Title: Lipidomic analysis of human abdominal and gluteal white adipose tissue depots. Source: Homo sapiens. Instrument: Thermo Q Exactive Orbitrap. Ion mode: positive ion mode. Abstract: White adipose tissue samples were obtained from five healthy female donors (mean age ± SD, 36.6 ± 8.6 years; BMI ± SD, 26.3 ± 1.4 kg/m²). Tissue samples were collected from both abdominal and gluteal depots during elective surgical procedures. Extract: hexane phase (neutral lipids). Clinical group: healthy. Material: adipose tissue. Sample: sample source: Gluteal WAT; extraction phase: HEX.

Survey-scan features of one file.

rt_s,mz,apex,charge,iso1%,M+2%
628,533.455,2.1e5,-,-,-
628,341.305,1.4e5,-,-,-
628,888.766,1.2e5,-,-,-
628,257.190,8.2e4,-,-,-
628,396.907,8.0e4,-,-,-
628,304.155,7.9e4,-,-,-
630,774.253,1.1e6,-,-,-
630,561.450,7.5e5,-,-,-
630,776.252,6.2e5,-,-,-
630,836.734,1.5e5,-,-,-
630,331.003,1.3e5,-,-,-
630,477.393,1.0e5,-,-,-
630,504.861,8.9e4,-,-,-
630,427.847,7.9e4,-,-,-
633,577.444,7.2e5,-,-,-
633,556.494,4.6e5,-,-,-
633,383.315,1.9e5,-,-,-
633,371.327,8.4e4,-,-,-
636,680.528,1.2e6,1,41,-
636,745.492,9.5e5,1,48,-
636,721.507,8.8e5,-,-,-
636,708.576,3.9e5,-,-,-
636,563.467,3.2e5,-,-,-
636,313.237,2.1e5,-,-,-
636,571.462,1.8e5,-,-,-
636,1070.758,1.7e5,-,-,-
636,766.618,1.2e5,-,-,-
636,792.709,1.2e5,-,-,-
638,753.424,1.3e6,1,55,-
638,752.538,1.2e6,1,56,20
638,731.491,1.0e6,1,49,-
638,706.494,7.2e5,-,-,-
638,707.496,6.5e5,-,-,-
638,770.413,5.6e5,1,42,-
638,821.409,5.5e5,-,-,-
638,835.523,4.3e5,1,76,-
638,743.393,4.1e5,-,-,-
638,780.533,3.6e5,1,69,-
638,553.415,3.0e5,-,-,-
638,720.513,2.9e5,-,-,-
638,668.619,2.2e5,-,-,-
638,780.569,1.7e5,-,-,-
638,469.393,1.1e5,-,-,-
641,1045.648,2.5e5,1,56,-
641,792.605,2.3e5,-,-,-
641,754.619,2.2e5,-,-,-
641,436.872,1.7e5,-,-,-
641,263.237,1.4e5,-,-,-
641,296.231,1.3e5,-,-,-
641,752.604,1.1e5,-,-,-
644,722.530,1.1e6,-,-,-
644,722.501,4.2e5,-,-,-
644,1075.711,3.6e5,-,-,-
646,564.499,8.5e5,-,-,-
646,547.473,6.6e5,-,-,-
646,424.898,1.2e5,-,-,-
646,505.353,9.6e4,-,-,-
646,289.274,7.7e4,-,-,-
649,582.510,9.1e5,1,38,-
649,613.481,7.7e5,1,61,13
649,587.465,6.3e5,1,38,-
649,461.328,1.8e5,-,-,-
649,337.274,1.3e5,-,-,-
649,285.335,9.8e4,-,-,-
649,530.406,9.2e4,-,-,-
649,500.395,8.0e4,-,-,-
649,300.217,7.5e4,-,-,-
652,629.456,1.9e5,-,-,-
652,533.455,1.7e5,-,-,-
652,358.368,1.5e5,-,-,-
652,681.997,1.3e5,-,-,-
652,317.886,1.1e5,-,-,-
652,656.547,8.8e4,-,-,-
652,504.861,7.2e4,-,-,-
652,873.775,7.1e4,-,-,-
652,454.866,7.1e4,-,-,-
652,375.845,6.4e4,-,-,-
652,494.830,6.4e4,-,-,-
654,270.279,1.2e5,-,-,-
654,253.180,9.0e4,-,-,-
654,268.199,8.2e4,-,-,-
654,578.524,5.7e4,-,-,-
657,439.315,1.6e5,-,-,-
657,291.195,7.7e4,-,-,-
657,825.774,6.2e4,-,-,-
660,1072.309,5.2e5,1,97,87
660,550.218,3.6e5,1,44,-
660,598.505,2.8e5,1,45,-
660,603.461,1.8e5,-,-,-
660,527.906,8.2e4,-,-,-
662,634.542,1.1e6,1,39,-
662,639.497,5.4e5,1,48,-
662,655.472,1.2e5,-,-,-
662,307.857,9.2e4,-,-,-
662,794.651,7.6e4,-,-,-
665,368.883,1.5e5,-,-,-
665,553.391,1.4e5,-,-,-
665,537.362,1.1e5,-,-,-
665,760.585,9.9e4,-,-,-
665,408.231,9.1e4,-,-,-
665,492.885,7.7e4,-,-,-
665,452.234,6.9e4,-,-,-
665,417.803,6.8e4,-,-,-
665,623.453,6.8e4,-,-,-
665,284.910,5.8e4,-,-,-
668,546.456,3.8e5,-,-,-
668,426.842,8.1e4,-,-,-
668,334.876,7.6e4,-,-,-
668,257.100,5.7e4,-,-,-
671,520.510,2.0e5,-,-,-
671,615.456,1.8e5,-,-,-
671,734.569,9.8e4,-,-,-
671,558.403,8.1e4,-,-,-
673,538.520,7.1e5,1,35,-
673,560.502,4.5e5,1,38,-
673,550.418,1.0e5,-,-,-
676,624.521,2.2e5,1,39,-
676,629.477,1.0e5,-,-,-
676,495.835,7.5e4,-,-,-
679,613.481,3.4e5,-,-,-
679,609.530,2.5e5,-,-,-
679,575.466,1.1e5,-,-,-
679,737.613,8.5e4,-,-,-
679,346.010,5.3e4,-,-,-
681,385.873,8.9e4,-,-,-
681,682.563,7.1e4,-,-,-
681,280.236,5.9e4,-,-,-
684,290.867,1.2e5,-,-,-
684,711.597,9.1e4,-,-,-
684,385.154,7.1e4,-,-,-
687,550.630,9.6e4,-,-,-
687,741.566,8.8e4,-,-,-
687,439.817,8.8e4,-,-,-
687,932.792,7.3e4,-,-,-
687,715.550,5.9e4,-,-,-
689,686.557,1.8e5,-,-,-
689,261.093,6.5e4,-,-,-
689,414.869,5.0e4,-,-,-
692,658.542,6.2e5,1,40,-
692,663.496,3.8e5,-,-,-
692,596.527,1.6e5,-,-,-
692,601.482,1.2e5,-,-,-
692,628.499,7.9e4,-,-,-
692,266.173,7.3e4,-,-,-
692,301.293,7.1e4,-,-,-
695,586.505,1.7e5,-,-,-
695,762.625,1.1e5,-,-,-
695,591.461,9.4e4,-,-,-
695,255.160,7.0e4,-,-,-
695,404.301,5.5e4,-,-,-
697,848.273,8.5e5,1,77,56
697,363.311,5.8e4,-,-,-
700,479.263,7.7e4,-,-,-
700,257.100,7.2e4,-,-,-
700,337.235,6.5e4,-,-,-
700,651.336,6.3e4,-,-,-
700,457.274,6.2e4,-,-,-
703,618.568,1.3e5,-,-,-
703,558.403,7.9e4,-,-,-
705,575.491,3.7e5,-,-,-
705,568.579,1.9e5,-,-,-
705,375.322,8.2e4,-,-,-
705,532.883,6.6e4,-,-,-
705,642.472,5.8e4,-,-,-
705,682.364,5.7e4,-,-,-
708,788.641,8.4e4,-,-,-
708,513.420,7.6e4,-,-,-
708,439.872,7.0e4,-,-,-
711,873.776,8.4e4,-,-,-
711,697.581,8.0e4,-,-,-
711,514.410,7.3e4,-,-,-
713,660.557,6.3e5,1,44,-
713,665.513,3.7e5,1,43,-
713,670.562,1.8e5,1,48,-
713,333.300,7.9e4,-,-,-
713,889.769,7.9e4,-,-,-
713,267.232,5.6e4,-,-,-
716,1147.329,4.1e5,-,-,-
716,1146.328,3.5e5,-,-,-
716,1149.327,2.7e5,-,-,-
716,675.517,1.5e5,-,-,-
716,722.594,1.2e5,-,-,-
716,385.210,1.1e5,-,-,-
716,714.589,9.7e4,-,-,-
716,414.183,9.1e4,-,-,-
716,259.191,7.5e4,-,-,-
716,409.272,6.8e4,-,-,-
716,400.182,6.8e4,-,-,-
719,631.471,8.6e5,1,42,-
719,634.541,4.1e5,1,39,-
719,639.497,2.7e5,-,-,-
719,676.529,1.8e5,-,-,-
719,340.293,9.2e4,-,-,-
719,317.115,9.0e4,-,-,-
719,702.415,7.9e4,-,-,-
719,504.361,6.0e4,-,-,-
721,710.474,7.8e5,1,47,-
721,311.258,3.4e5,-,-,-
721,623.370,2.9e5,-,-,-
721,285.243,1.6e5,-,-,-
721,537.357,7.3e4,-,-,-
721,363.293,6.3e4,-,-,-
724,605.455,7.1e5,1,37,-
724,744.171,3.3e5,1,65,51
724,633.489,2.8e5,-,-,-
724,549.488,2.7e5,1,39,-
724,657.468,2.3e5,-,-,-
724,696.650,9.5e4,-,-,-
724,793.675,7.0e4,-,-,-
724,391.108,6.7e4,-,-,-
727,563.466,1.1e6,1,41,-
727,558.511,3.1e5,-,-,-
727,702.537,1.2e5,-,-,-
730,728.606,1.0e5,-,-,-
730,457.273,7.5e4,-,-,-
730,288.254,7.2e4,-,-,-
730,578.523,7.0e4,-,-,-
732,657.487,1.2e6,1,39,-
732,664.588,5.3e5,1,43,-
732,601.523,4.0e5,1,41,-
732,685.520,3.8e5,-,-,-
732,700.576,1.5e5,-,-,-
732,416.374,1.5e5,-,-,-
732,553.392,7.1e4,-,-,-
732,429.261,6.8e4,-,-,-
732,301.293,6.7e4,-,-,-
735,358.201,2.4e5,1,29,-
735,684.579,1.6e5,1,47,-
735,257.190,7.9e4,-,-,-
735,817.572,7.0e4,-,-,-
738,631.470,1.1e6,1,39,-
738,436.343,1.1e6,-,-,-
738,406.281,6.3e5,1,24,-
738,337.274,4.6e5,1,20,-
738,575.504,4.5e5,1,47,-
738,659.506,4.2e5,-,-,-
738,631.492,3.5e5,-,-,-
738,564.499,2.9e5,-,-,-
738,683.485,2.6e5,-,-,-
738,689.533,1.3e5,-,-,-
738,314.277,9.8e4,-,-,-
738,746.565,7.6e4,-,-,-
738,825.774,6.6e4,-,-,-
738,283.227,6.6e4,-,-,-
738,699.597,6.3e4,-,-,-
740,600.521,7.1e5,-,-,-
740,626.537,6.9e5,1,41,-
740,605.477,4.4e5,1,42,-
740,574.541,1.7e5,-,-,-
740,352.246,1.4e5,-,-,-
740,621.450,1.3e5,-,-,-
740,647.465,1.1e5,-,-,-
740,795.727,1.1e5,-,-,-
740,291.195,7.1e4,-,-,-
740,305.913,6.8e4,-,-,-
743,934.809,2.7e5,1,68,-
743,939.764,2.2e5,-,-,-
743,603.498,9.8e4,-,-,-
743,495.835,7.6e4,-,-,-
743,704.010,7.5e4,-,-,-
746,550.557,2.7e5,-,-,-
746,424.203,7.2e4,-,-,-
748,908.792,1.7e5,1,62,-
748,667.531,1.3e5,-,-,-
751,658.511,2.4e5,-,-,-
751,662.573,2.3e5,-,-,-
751,632.496,1.4e5,-,-,-
751,577.482,1.1e5,-,-,-
751,619.492,9.2e4,-,-,-
754,551.552,2.1e5,-,-,-
754,776.641,7.4e4,-,-,-
754,480.841,6.2e4,-,-,-
754,741.643,6.1e4,-,-,-
756,456.141,6.1e4,-,-,-
759,358.854,1.0e5,-,-,-
759,532.883,6.2e4,-,-,-
762,769.596,4.3e5,1,52,-
762,529.463,4.2e5,1,40,-
762,597.486,4.0e5,-,-,-
762,765.644,3.4e5,-,-,-
762,624.557,2.7e5,1,46,-
762,629.513,2.0e5,-,-,-
762,785.569,1.0e5,-,-,-
762,837.738,7.4e4,-,-,-
762,252.998,7.0e4,-,-,-
762,504.861,6.9e4,-,-,-
764,738.625,6.4e5,1,46,-
764,652.552,4.9e5,1,44,-
764,922.292,4.4e5,1,90,80
764,678.568,3.8e5,1,50,26
764,743.581,3.5e5,1,53,-
764,603.497,3.3e5,-,-,-
764,657.508,2.8e5,-,-,-
764,683.523,2.7e5,1,36,-
764,568.428,1.8e5,-,-,-
764,673.481,7.4e4,-,-,-
764,563.822,7.1e4,-,-,-
764,328.321,5.9e4,-,-,-
767,598.541,2.9e5,-,-,-
767,566.552,1.3e5,-,-,-
767,717.565,1.3e5,-,-,-
767,609.594,1.2e5,-,-,-
767,579.428,6.1e4,-,-,-
770,644.563,2.8e5,-,-,-
770,649.518,2.0e5,-,-,-
770,439.873,7.3e4,-,-,-
772,795.612,3.4e5,1,47,-
772,712.608,2.2e5,1,53,-
772,577.482,1.5e5,-,-,-
772,289.274,7.6e4,-,-,-
775,790.657,5.5e5,1,54,-
775,714.589,2.9e5,1,50,-
775,272.945,1.1e5,-,-,-
775,372.167,7.2e4,-,-,-
775,818.724,6.9e4,-,-,-
775,776.641,6.4e4,-,-,-
778,419.353,1.1e6,1,29,-
778,531.478,1.1e6,1,37,-
778,764.641,6.4e5,-,-,-
778,562.520,4.8e5,1,42,-
778,614.536,2.7e5,-,-,-
778,704.583,2.4e5,1,53,-
778,662.573,1.9e5,-,-,-
778,619.492,1.3e5,-,-,-
778,535.473,1.1e5,-,-,-
778,709.543,9.6e4,-,-,-
778,395.288,9.5e4,-,-,-
778,502.411,9.2e4,-,-,-
778,644.495,9.1e4,-,-,-
778,850.717,8.9e4,-,-,-
778,385.154,8.8e4,-,-,-
778,307.857,8.6e4,-,-,-
778,288.254,6.8e4,-,-,-
778,476.308,6.8e4,-,-,-
778,315.253,6.3e4,-,-,-
778,483.378,5.8e4,-,-,-
780,442.302,1.1e5,-,-,-
780,817.573,8.2e4,-,-,-
780,391.108,8.2e4,-,-,-
780,296.231,8.0e4,-,-,-
780,257.136,7.7e4,-,-,-
780,334.876,7.5e4,-,-,-
780,932.793,7.2e4,-,-,-
780,737.613,6.4e4,-,-,-
783,300.896,2.3e5,-,-,-
783,640.553,9.9e4,-,-,-
783,768.635,8.0e4,-,-,-
783,453.862,6.1e4,-,-,-
786,591.397,2.0e5,-,-,-
786,479.263,8.4e4,-,-,-
786,452.235,8.2e4,-,-,-
786,284.911,8.0e4,-,-,-
786,728.605,7.8e4,-,-,-
788,530.516,1.2e5,-,-,-
788,427.847,9.2e4,-,-,-
788,396.907,7.6e4,-,-,-
788,725.520,7.6e4,-,-,-
788,429.123,6.9e4,-,-,-
788,752.604,6.3e4,-,-,-
788,363.253,5.8e4,-,-,-
797,646.577,1.9e5,-,-,-
797,651.533,1.6e5,-,-,-
797,725.612,1.2e5,-,-,-
797,349.061,9.7e4,-,-,-
797,417.346,9.3e4,-,-,-
797,461.830,8.0e4,-,-,-
797,291.196,7.0e4,-,-,-
799,742.620,1.3e5,-,-,-
799,808.667,9.0e4,-,-,-
802,687.535,6.4e5,-,-,-
802,711.514,4.9e5,-,-,-
802,596.610,2.4e5,-,-,-
802,698.593,2.1e5,-,-,-
802,756.638,2.1e5,1,40,-
802,703.547,1.8e5,-,-,-
802,818.189,1.7e5,1,80,68
802,703.510,1.5e5,-,-,-
802,257.100,7.4e4,-,-,-
805,339.289,1.3e6,1,23,-
805,603.534,6.5e5,1,48,-
805,666.604,6.4e5,1,40,-
805,621.546,2.5e5,-,-,-
805,782.650,1.6e5,-,-,-
805,469.394,8.6e4,-,-,-
805,266.173,7.9e4,-,-,-
807,824.699,1.0e5,-,-,-
807,429.261,9.8e4,-,-,-
807,255.160,7.6e4,-,-,-
810,661.520,1.1e6,1,36,-
810,577.519,1.1e6,1,42,-
810,685.498,9.7e5,1,40,-
810,313.274,8.8e5,1,19,-
810,656.562,5.4e5,-,-,-
810,595.531,3.0e5,-,-,-
810,521.382,2.9e5,1,36,-
810,702.489,2.1e5,-,-,-
810,753.487,2.0e5,-,-,-
810,1007.789,1.6e5,-,-,-
810,677.495,1.5e5,-,-,-
810,392.265,1.3e5,-,-,-
